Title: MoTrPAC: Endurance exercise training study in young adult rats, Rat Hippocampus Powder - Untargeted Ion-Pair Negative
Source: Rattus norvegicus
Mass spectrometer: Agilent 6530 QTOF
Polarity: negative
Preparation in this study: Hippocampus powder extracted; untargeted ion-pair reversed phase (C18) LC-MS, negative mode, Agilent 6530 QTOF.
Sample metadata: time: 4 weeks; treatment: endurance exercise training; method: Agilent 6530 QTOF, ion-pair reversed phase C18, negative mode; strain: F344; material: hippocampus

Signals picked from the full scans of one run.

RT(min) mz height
1.45 1192.171 1.5e3
1.45 973.164 1.1e3
1.45 1171.189 1.1e3
1.45 116.072 1.0e3
1.45 1078.157 9.8e2
1.45 611.144 9.2e2
1.46 1092.202 3.2e3
1.46 643.070 2.8e3
1.46 601.022 2.6e3
1.46 1072.137 2.4e3
1.46 314.028 2.4e3
1.46 486.079 2.3e3
1.46 174.042 2.2e3
1.46 1108.171 2.1e3
1.46 1130.153 1.5e3
1.46 1114.184 1.5e3
1.46 562.071 1.3e3
1.46 953.103 1.1e3
1.46 1104.076 1.0e3
1.46 987.124 9.9e2
1.46 802.053 9.2e2
1.46 1009.199 9.1e2
1.46 649.080 9.1e2
1.48 931.117 2.1e3
1.48 947.089 2.1e3
1.48 826.134 1.7e3
1.48 989.135 1.5e3
1.48 969.068 1.2e3
1.48 963.058 1.1e3
1.48 1051.154 1.0e3
1.50 1106.078 1.4e3
1.50 965.058 1.2e3
1.50 952.188 9.7e2
1.51 1110.089 1.5e3
1.51 1134.248 1.3e3
1.51 1152.134 1.2e3
1.51 987.044 9.6e2
1.51 1009.102 9.5e2
1.51 173.009 9.2e2
1.53 1088.106 2.3e3
1.55 1170.189 1.5e3
1.55 982.993 1.2e3
1.56 1191.173 3.4e3
1.56 1127.144 2.8e3
1.56 943.074 1.2e3
1.56 1084.092 1.2e3
1.56 1193.172 9.1e2
1.58 1165.095 1.9e3
1.58 1089.111 1.1e3
1.58 1148.119 9.7e2
1.58 705.089 9.4e2
1.58 802.060 9.3e2
1.60 1008.106 3.6e3
1.60 883.060 2.5e3
1.60 460.004 2.3e3
1.60 742.040 2.3e3
1.61 867.089 3.7e3
1.61 726.070 3.2e3
1.61 764.023 2.6e3
1.61 1046.060 2.3e3
1.61 1187.078 2.1e3
1.61 239.938 2.1e3
1.61 1024.077 1.9e3
1.61 607.033 1.8e3
1.61 1128.058 1.2e3
1.61 760.007 1.2e3
1.61 923.010 1.2e3
1.61 477.971 1.1e3
1.61 618.989 1.0e3
1.61 1086.089 9.8e2
1.63 1030.089 2.5e3
1.63 905.041 2.3e3
1.63 889.071 2.1e3
1.63 748.052 1.9e3
1.63 1171.108 1.8e3
1.63 911.052 1.4e3
1.63 466.015 1.3e3
1.63 1132.072 1.2e3
1.63 1052.070 1.1e3
1.63 1084.011 1.0e3
1.63 1086.011 1.0e3
1.63 1105.991 9.9e2
1.63 781.988 9.6e2
1.65 623.005 2.2e3
1.65 790.100 1.8e3
1.65 383.097 1.8e3
1.65 927.021 1.7e3
1.65 1068.046 1.6e3
1.65 786.002 1.5e3
1.65 949.003 1.4e3
1.65 1193.089 1.3e3
1.65 770.037 1.2e3
1.65 481.987 1.2e3
1.65 921.009 1.1e3
1.65 964.978 9.2e2
1.66 629.015 1.4e3
1.66 1090.023 1.3e3
1.66 970.987 1.1e3
1.66 942.993 1.0e3
1.66 1148.039 9.9e2
